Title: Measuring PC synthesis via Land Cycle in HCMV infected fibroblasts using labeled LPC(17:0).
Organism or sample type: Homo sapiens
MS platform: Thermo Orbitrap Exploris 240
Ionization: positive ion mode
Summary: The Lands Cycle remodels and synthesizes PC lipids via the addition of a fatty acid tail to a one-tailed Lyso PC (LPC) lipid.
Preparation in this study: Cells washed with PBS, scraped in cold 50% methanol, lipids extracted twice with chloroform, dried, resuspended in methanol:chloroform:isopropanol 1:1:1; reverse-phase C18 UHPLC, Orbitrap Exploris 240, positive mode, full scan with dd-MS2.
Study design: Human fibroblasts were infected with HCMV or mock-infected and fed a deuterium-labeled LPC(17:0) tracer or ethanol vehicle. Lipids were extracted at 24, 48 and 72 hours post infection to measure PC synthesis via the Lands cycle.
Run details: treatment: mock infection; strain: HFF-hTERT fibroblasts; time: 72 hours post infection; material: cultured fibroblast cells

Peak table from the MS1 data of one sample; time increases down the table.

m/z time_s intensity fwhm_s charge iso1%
532.4399 485 1.7e5 3 - -
442.2282 485 1.5e5 22 - -
792.5652 485 3.0e5 14 - -
896.5784 485 2.7e5 10 - -
515.4130 485 1.9e5 2 - -
639.4963 485 1.8e5 4 - -
608.5249 485 1.4e5 3 - -
313.2737 486 8.8e5 6 1 15
812.5440 486 7.2e5 20 - -
654.6033 486 7.2e5 5 1 46
311.2582 486 6.7e5 4 - -
626.5715 486 6.1e5 4 1 29
766.6563 486 5.2e5 4 1 51
712.6258 486 5.1e5 4 1 52
762.5293 486 4.4e5 19 1 45
798.5390 486 4.3e5 4 - -
628.5318 486 2.8e5 4 - -
605.4541 486 2.5e5 4 1 47
567.4986 486 2.4e5 5 1 39
1155.9712 486 2.4e5 3 - -
743.5769 486 2.3e5 11 - -
339.3451 486 1.7e5 34 - -
633.4871 486 1.7e5 6 - -
669.6873 486 1.6e5 3 - -
572.4884 486 1.4e5 13 - -
792.5935 486 1.4e5 9 - -
577.5186 486 1.3e5 2 - -
850.5576 486 9.8e4 4 - -
704.5577 486 6.1e5 6 - -
904.6006 486 4.1e5 11 - -
836.5425 486 3.2e5 15 - -
824.1077 486 3.0e5 5 - -
726.5409 486 2.7e5 6 - -
268.2998 486 2.3e5 4 - -
1199.8071 486 1.3e5 4 - -
640.5871 486 1.2e5 4 - -
764.6392 487 2.3e5 8 - -
719.5404 487 1.6e5 17 - -
642.5462 487 1.2e5 2 - -
646.6130 487 1.2e5 5 - -
502.2929 487 1.0e5 4 - -
685.6173 488 1.3e5 6 - -
859.6670 488 2.3e5 7 1 58
618.5820 488 1.4e5 6 - -
600.5713 488 1.4e5 6 - -
975.7531 488 1.2e5 4 - -
996.7284 488 1.1e5 4 - -
560.4789 488 8.8e4 4 - -
838.6853 489 9.0e5 9 1 36
1153.8289 489 7.7e5 4 1 75
1202.7934 489 4.6e5 4 1 66
1228.7931 489 1.5e5 5 - -
960.7344 490 3.7e5 4 1 63
982.7155 490 2.7e5 3 1 49
705.5622 490 2.7e5 7 - -
706.5741 490 2.6e5 5 1 54
1118.7921 490 2.4e5 4 - -
1174.7577 490 2.0e5 3 - -
905.6040 490 2.0e5 11 - -
1183.7840 490 1.4e5 3 - -
1220.7546 490 1.2e5 2 - -
562.5559 490 1.2e5 2 - -
832.5832 490 9.1e4 4 - -
1237.9228 490 3.3e5 4 1 60
381.1673 490 1.9e5 17 - -
727.5450 490 1.4e5 6 - -
864.5735 490 1.3e5 9 1 69
479.3196 490 1.3e5 11 - -
414.2698 490 1.2e5 9 - -
837.5468 490 1.1e5 4 - -
1227.7777 490 1.1e5 4 - -
620.4934 490 8.6e4 3 - -
805.5924 491 1.5e5 7 - -
419.2621 491 1.2e5 34 - -
666.6024 491 1.0e5 3 - -
1179.8454 491 2.1e5 4 - -
682.6827 491 1.7e5 3 - -
658.5404 491 1.4e5 4 - -
631.4697 491 1.2e5 4 - -
822.6347 492 8.1e5 15 - -
652.5878 492 2.3e5 6 1 49
581.5615 492 2.1e5 2 - -
762.5590 492 1.9e5 6 - -
986.7499 492 1.6e5 4 - -
761.7119 492 1.4e5 7 - -
616.4631 492 1.2e5 24 - -
852.6467 493 9.1e5 14 - -
660.5924 493 8.0e5 4 1 37
804.6378 493 7.2e5 14 1 36
607.3898 493 5.4e5 4 1 42
593.5978 493 4.4e5 4 1 35
339.2893 493 4.3e5 6 1 27
803.5773 493 4.3e5 7 - -
701.4095 493 3.8e5 4 1 45
1427.0203 493 3.5e5 2 - -
572.5248 493 3.1e5 4 - -
1228.0131 493 3.0e5 3 - -
577.4803 493 2.7e5 5 - -
738.6420 493 2.5e5 6 1 52
589.5549 493 1.9e5 2 - -
